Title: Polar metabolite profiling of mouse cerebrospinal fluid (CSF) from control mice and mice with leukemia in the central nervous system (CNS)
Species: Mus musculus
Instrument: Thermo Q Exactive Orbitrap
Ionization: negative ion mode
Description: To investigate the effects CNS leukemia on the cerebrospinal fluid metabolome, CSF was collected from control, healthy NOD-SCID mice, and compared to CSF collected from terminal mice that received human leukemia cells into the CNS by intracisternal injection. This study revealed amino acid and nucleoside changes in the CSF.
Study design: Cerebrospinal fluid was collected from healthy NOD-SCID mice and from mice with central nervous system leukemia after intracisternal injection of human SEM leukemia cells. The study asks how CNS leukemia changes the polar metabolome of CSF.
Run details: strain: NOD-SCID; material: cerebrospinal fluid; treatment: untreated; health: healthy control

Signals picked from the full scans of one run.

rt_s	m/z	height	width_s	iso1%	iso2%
110	239.060	9.2e5	21	-	-
110	154.996	9.2e5	14	-	-
110	94.224	9.1e5	11	-	-
110	334.002	8.6e5	9	-	-
110	248.080	7.3e5	14	-	-
110	182.028	6.7e5	8	-	-
110	288.016	6.4e5	8	-	-
110	108.004	6.2e5	8	-	-
110	226.003	6.1e5	7	-	-
110	289.023	5.9e5	8	-	-
110	225.928	5.8e5	11	-	-
110	277.975	5.6e5	6	-	-
110	413.197	5.5e5	11	-	-
110	230.995	4.9e5	11	-	-
110	91.700	4.7e5	11	-	-
110	673.160	3.8e5	10	-	-
112	506.979	1.7e6	17	-	-
112	305.019	1.4e6	11	-	-
112	305.975	1.4e6	8	-	-
112	633.092	1.2e6	7	48	-
112	422.771	6.4e5	12	-	-
112	275.980	4.1e6	12	-	-
112	393.023	4.0e6	11	-	-
112	276.988	3.7e6	14	15	-
112	224.003	2.3e6	13	-	-
112	212.002	2.0e6	11	-	-
112	259.985	1.7e6	13	-	-
112	229.017	1.6e6	9	-	-
112	123.999	1.6e6	19	-	-
112	209.085	1.5e6	11	-	-
112	168.966	1.5e6	13	-	-
112	257.990	1.5e6	15	-	-
112	426.987	1.4e6	9	-	-
112	151.981	1.3e6	9	-	-
112	737.175	1.2e6	10	-	-
112	343.261	9.8e5	9	-	-
112	363.978	9.7e5	9	-	-
112	236.096	9.6e5	5	-	-
112	318.998	9.1e5	6	-	-
112	421.038	8.9e5	13	-	-
112	619.076	7.6e5	8	-	-
112	122.991	7.5e5	19	-	-
112	373.992	7.3e5	11	-	-
112	94.334	7.2e5	13	-	-
112	269.131	7.1e5	11	-	-
112	316.011	6.2e5	12	-	-
112	267.025	6.1e5	8	-	-
112	279.124	6.0e5	15	-	-
112	477.081	5.8e5	9	-	-
112	251.096	5.4e5	11	-	-
112	255.070	5.3e5	5	-	-
112	289.980	5.1e5	6	-	-
112	243.011	4.2e5	3	-	-
112	229.986	4.1e5	6	-	-
112	665.378	4.0e5	10	-	-
113	698.011	6.3e5	8	-	-
113	269.213	4.8e5	3	-	-
114	423.036	1.5e6	8	-	-
114	226.027	1.3e6	7	-	-
114	376.211	1.0e6	6	-	-
114	423.234	6.3e5	8	-	-
114	346.033	6.2e5	7	-	-
114	257.982	5.3e5	11	-	-
114	110.991	5.2e5	6	-	-
114	332.994	5.1e5	9	-	-
114	229.144	4.9e5	5	-	-
114	354.197	4.8e5	12	-	-
114	226.033	4.8e5	5	-	-
114	375.997	4.5e5	10	-	-
114	193.091	4.0e5	8	-	-
114	423.094	3.8e5	6	-	-
115	350.985	2.4e6	12	-	-
115	352.982	1.8e6	16	21	-
115	195.070	1.4e6	9	-	-
115	199.170	1.2e6	8	-	-
115	251.483	1.1e6	6	-	-
115	394.026	8.4e5	11	-	-
115	409.986	7.5e5	13	-	-
115	88.988	6.9e5	102	-	-
115	273.478	6.8e5	9	-	-
115	223.134	6.1e5	11	-	-
115	275.006	6.0e5	7	-	-
115	241.181	6.0e5	6	-	-
115	154.996	5.8e5	9	-	-
115	233.155	5.1e5	5	-	-
115	335.187	4.7e5	13	-	-
116	269.140	8.5e5	15	-	-
116	249.150	5.4e5	7	-	-
117	456.974	3.2e6	9	-	-
117	349.978	2.3e6	9	-	-
117	503.974	2.0e6	11	26	42
117	551.956	1.4e6	11	-	-
117	495.282	1.1e6	11	-	-
117	646.988	8.7e5	9	-	-
117	315.229	8.5e5	8	-	-
117	583.335	7.8e5	9	45	-
117	309.207	7.6e5	9	-	-
117	211.134	7.3e5	14	-	-
117	236.484	7.1e5	5	-	-
117	335.224	7.0e5	11	-	-
117	327.218	6.7e5	14	-	-
117	585.928	6.2e5	9	-	-
117	627.363	6.2e5	8	37	-
117	325.176	6.0e5	8	-	-
117	311.223	5.8e5	8	-	-
117	313.239	4.9e5	9	-	-
117	213.150	4.8e5	13	-	-
117	349.203	4.6e5	15	-	-
117	163.113	4.4e5	93	-	-
117	323.187	3.9e5	19	-	-
118	583.931	9.9e5	10	-	-
118	321.208	6.3e5	13	-	-
118	651.362	4.0e5	6	-	-
118	639.902	1.5e6	13	20	11
118	272.096	1.4e6	8	15	-
118	458.970	1.4e6	10	-	-
118	185.155	1.3e6	10	-	-
118	296.037	1.1e6	8	-	-
118	347.189	9.4e5	6	-	-
118	187.134	8.7e5	13	-	-
118	253.145	8.1e5	9	-	-
118	451.256	7.7e5	10	-	-
118	770.059	7.1e5	11	-	-
118	310.172	7.1e5	9	-	-
118	605.059	6.6e5	7	24	-
118	175.088	5.7e5	10	-	-
118	303.162	4.7e5	11	-	-
118	288.158	4.2e5	6	-	-
118	607.334	3.9e5	8	-	-
118	277.181	3.9e5	6	-	-
118	257.139	3.8e5	2	-	-
119	454.987	1.5e6	8	17	-
119	539.308	1.0e6	13	21	-
119	230.997	5.8e5	6	-	-
119	283.155	3.8e5	12	-	-
120	346.051	4.6e6	12	16	-
120	165.041	3.2e6	10	-	-
120	302.061	2.2e6	13	15	-
120	376.974	1.3e6	10	29	-
120	181.054	9.2e5	11	-	-
120	332.975	8.2e5	12	-	-
120	332.984	8.0e5	10	-	-
120	209.095	7.7e5	10	-	-
120	407.230	7.5e5	9	24	-
120	457.978	7.1e5	10	-	-
120	138.002	5.9e5	11	-	-
120	153.092	5.8e5	14	-	-
120	331.192	4.3e5	16	-	-
120	515.992	4.3e5	13	-	-
120	318.169	4.0e5	8	-	-
120	334.981	3.8e5	5	-	-
120	243.160	3.8e5	18	-	-
121	354.963	2.9e6	11	15	46
121	591.945	1.4e6	10	-	-
121	401.266	1.0e6	11	24	-
121	250.064	9.6e5	13	-	-
121	575.950	9.3e5	11	26	-
121	169.087	8.2e5	14	-	-
121	363.203	6.0e5	7	-	-
121	199.134	5.9e5	17	-	-
121	202.109	5.2e5	6	-	-
121	125.097	5.0e5	13	-	-
121	778.971	4.8e5	8	-	-
121	591.044	4.4e5	6	-	-
123	443.172	7.3e5	10	32	-
123	201.113	3.5e6	8	11	-
123	287.198	2.5e6	7	16	-
123	167.038	1.4e6	13	-	-
123	329.234	1.3e6	8	-	-
123	173.118	1.2e6	16	-	-
123	212.012	1.0e6	10	-	-
123	233.076	8.0e5	11	-	-
123	244.029	5.6e5	13	-	-
123	221.082	4.6e5	11	-	-
123	337.202	4.6e5	18	-	-
123	285.171	4.4e5	14	-	-
123	472.980	4.3e5	11	-	-
124	279.045	5.5e5	7	-	-
124	449.049	4.3e5	14	38	-
125	177.092	7.8e5	11	-	-
125	227.129	5.2e5	15	-	-
125	283.192	4.3e5	9	-	-
126	682.016	2.2e6	5	29	14
126	337.133	1.0e6	9	24	-
126	389.128	8.2e5	6	-	-
126	344.027	4.4e5	8	-	-
126	319.177	4.3e5	6	-	-
126	185.987	2.7e6	8	-	-
126	208.044	2.1e6	8	-	-
126	517.024	1.5e6	4	22	-
126	199.098	1.1e6	11	-	-
126	137.978	9.0e5	8	-	-
126	343.213	7.1e5	17	19	-
126	390.041	5.8e5	6	-	-
126	141.092	5.7e5	13	-	-
126	139.994	5.5e5	6	-	-
126	189.092	4.9e5	10	-	-
126	82.996	4.5e5	8	-	-
126	197.119	4.4e5	13	-	-
126	373.235	4.4e5	6	-	-
126	272.062	4.3e5	6	-	-
126	369.214	4.3e5	6	-	-
126	244.094	4.3e5	7	-	-
126	255.045	4.0e5	6	-	-
128	138.020	4.7e6	18	-	-
128	187.098	1.8e6	8	-	-
128	197.996	1.8e6	8	-	-
128	185.028	1.8e6	10	-	-
128	275.136	1.3e6	6	-	-
128	185.118	9.2e5	14	-	-
128	209.045	8.5e5	10	-	-
128	154.981	7.7e5	8	-	-
128	180.030	7.2e5	11	-	-
128	393.982	5.7e5	7	-	-
128	211.025	5.2e5	11	-	-
128	275.150	3.9e5	6	-	-
129	435.034	5.3e5	6	9	-
129	277.581	5.0e5	5	-	-
129	313.250	4.8e6	5	21	-
129	304.113	3.7e6	5	15	5
129	299.041	3.1e6	10	14	-
129	195.030	3.0e6	8	-	-
129	102.056	2.8e6	11	-	-
129	145.087	2.2e6	8	-	-
129	517.990	1.8e6	13	23	36
129	175.098	1.7e6	6	-	-
129	697.217	1.3e6	4	32	-
129	360.240	1.2e6	5	17	-
129	159.103	1.2e6	10	-	-
129	246.039	1.1e6	4	-	-
129	237.125	1.0e6	11	-	-
129	285.126	9.9e5	4	-	-
129	481.998	9.9e5	4	12	-
129	183.103	9.8e5	14	-	-
129	154.051	9.5e5	11	-	-
129	252.080	9.3e5	13	16	28
129	209.009	9.3e5	13	-	-
129	228.161	8.8e5	4	-	-
129	241.145	8.5e5	19	-	-
129	561.971	7.9e5	8	29	-
129	189.113	7.2e5	11	-	-
129	345.204	6.7e5	4	-	-
129	325.203	6.5e5	4	-	-
129	301.166	6.4e5	4	-	-
129	312.055	6.1e5	6	34	-
129	315.182	5.7e5	5	-	-
129	289.932	5.5e5	5	-	-
129	163.077	5.5e5	10	-	-
129	185.082	5.5e5	14	-	-
129	127.077	5.5e5	6	-	-
129	224.057	5.2e5	4	-	-
129	231.124	5.1e5	6	-	-
129	359.209	5.1e5	5	-	-
129	300.182	5.1e5	4	-	-
129	513.995	5.0e5	5	10	-
129	243.124	4.9e5	6	-	-
129	431.229	4.8e5	5	-	-
129	281.161	4.8e5	4	-	-
129	215.129	4.7e5	6	-	-
129	223.025	4.6e5	5	-	-
129	225.113	4.5e5	10	-	-
129	315.143	4.4e5	5	-	-
129	213.023	4.3e5	6	-	-
129	486.246	4.1e5	5	-	-
129	155.108	4.0e5	16	-	-
129	329.198	4.0e5	5	-	-
129	213.113	3.8e5	13	-	-
129	257.140	3.8e5	5	-	-
129	241.108	3.8e5	11	-	-
129	197.082	3.8e5	8	-	-
129	353.052	3.8e5	6	-	-
129	348.604	3.8e5	6	-	-
131	646.989	2.1e6	6	25	16
131	266.991	2.0e6	11	10	-
131	309.102	6.6e5	5	-	-
131	337.096	3.9e5	5	-	-
131	285.219	4.2e6	5	16	-
131	661.058	2.8e6	7	25	11
131	394.119	1.7e6	7	28	32
131	157.087	1.5e6	22	-	-
131	577.028	5.2e5	6	11	-
132	421.018	4.7e5	15	-	-
133	135.051	9.7e5	8	-	-
134	135.061	1.1e6	18	-	-
134	135.014	4.1e5	10	-	-
136	197.009	1.6e6	14	-	-
136	208.025	1.2e6	13	-	-
136	253.047	9.1e5	27	11	-
136	174.077	8.5e5	108	-	-
136	148.062	6.2e5	35	-	-
136	391.082	5.0e5	10	-	-
136	491.107	4.2e5	23	-	-
136	229.023	4.0e5	29	-	-
136	200.002	3.9e5	14	-	-
139	151.051	3.9e6	30	-	-
139	476.115	1.7e6	22	17	-
139	497.093	1.0e6	24	-	-
139	334.051	4.1e5	26	-	-
141	259.034	8.4e5	32	-	-
141	145.077	7.5e5	37	-	-
141	285.026	4.4e5	14	5	-
141	197.049	4.0e5	16	-	-
142	122.007	4.4e6	16	-	-
142	126.996	6.7e5	18	-	-
142	178.984	4.6e5	14	-	-
142	135.098	4.0e5	14	-	-
142	179.000	3.9e5	6	-	-
144	155.986	4.3e6	18	8	37
144	199.976	1.2e6	21	-	-
144	140.035	8.7e5	29	-	-
144	125.988	5.3e5	16	-	-
144	257.030	5.2e5	14	4	-
144	137.061	4.6e5	32	-	-
144	239.020	3.8e5	12	-	-
145	129.056	2.6e6	26	-	-
145	89.024	1.9e6	35	-	-
145	166.070	1.8e6	30	9	-
145	238.064	1.6e6	16	16	37
145	135.061	1.4e6	18	-	-
145	193.025	1.4e6	16	-	-
145	136.054	1.2e6	19	-	-
145	121.077	5.8e5	22	-	-
145	133.087	4.2e5	18	-	-
145	108.065	3.8e5	30	-	-
145	201.973	3.8e5	19	-	-
147	135.051	1.1e6	8	-	-
147	150.039	7.5e5	30	-	-
147	119.062	7.0e5	18	-	-
147	213.964	5.9e5	11	-	-
147	106.017	5.6e5	30	-	-
147	238.045	5.4e5	13	-	-
147	168.013	4.0e5	35	-	-
149	107.061	4.6e6	34	-	-
149	369.047	3.5e6	21	19	4
149	236.049	1.6e6	19	-	-
149	105.046	5.5e5	30	-	-
149	198.861	4.0e5	10	-	-
149	196.864	3.9e5	10	-	-
149	117.046	3.9e5	27	-	-
150	167.046	1.3e6	30	17	-
150	178.984	7.8e5	13	-	-
150	179.000	6.2e5	10	-	-
150	139.051	5.5e5	34	-	-
150	123.010	5.1e5	6	-	-
150	150.043	4.6e5	30	-	-
150	149.993	4.4e5	14	-	-
150	135.015	4.3e5	13	-	-
150	239.056	3.9e5	21	-	-
152	172.991	2.4e6	10	-	-
152	317.052	1.9e6	19	15	12
152	133.041	1.6e6	34	-	-
152	135.062	1.3e6	11	-	-
152	137.036	1.2e6	37	-	-
152	393.050	1.1e6	27	-	-
152	199.007	9.5e5	16	-	-
152	179.000	8.1e5	10	-	-
152	163.051	7.7e5	54	-	-
152	152.035	7.2e5	34	-	-
152	112.040	6.2e5	30	-	-
152	108.046	5.6e5	32	-	-
152	134.049	4.4e5	16	-	-
153	151.040	2.3e6	11	-	-
153	149.000	7.3e5	8	-	-
153	136.017	6.4e5	8	-	-
153	545.974	4.2e5	16	37	-
153	395.047	4.1e5	22	-	-
153	111.056	3.9e5	26	-	-
155	113.024	4.6e6	13	5	-
155	91.022	2.9e6	8	-	-
155	178.984	9.6e5	14	-	-
155	172.025	6.6e5	11	-	-
155	135.098	3.9e5	16	-	-
157	171.012	3.8e6	16	9	10
157	161.989	3.3e6	18	-	-
157	515.982	2.3e6	37	-	-
157	136.054	1.0e6	8	-	-
157	135.051	8.4e5	6	-	-
157	149.993	5.2e5	14	-	-
157	137.025	5.1e5	16	-	-
158	195.004	2.5e6	80	-	-
158	122.025	9.6e5	80	-	-
158	85.030	8.6e5	56	-	-
158	133.994	7.9e5	37	-	-
158	329.052	6.9e5	19	-	-
158	483.023	4.7e5	22	31	-
158	257.982	4.2e5	4	-	-
160	240.052	5.1e5	36	-	-
160	398.971	4.1e5	15	5	38
161	381.982	2.4e6	11	14	9
161	353.052	2.2e6	17	18	-
161	225.041	1.8e6	12	11	-
161	122.995	1.4e6	78	-	-
161	178.984	1.1e6	24	-	-
161	120.009	8.6e5	81	-	-
161	279.015	6.8e5	17	23	-
161	516.985	6.0e5	30	-	-
161	182.987	5.8e5	14	-	-
161	148.988	5.4e5	10	-	-
161	278.013	5.0e5	22	-	-
161	165.993	5.0e5	69	-	-
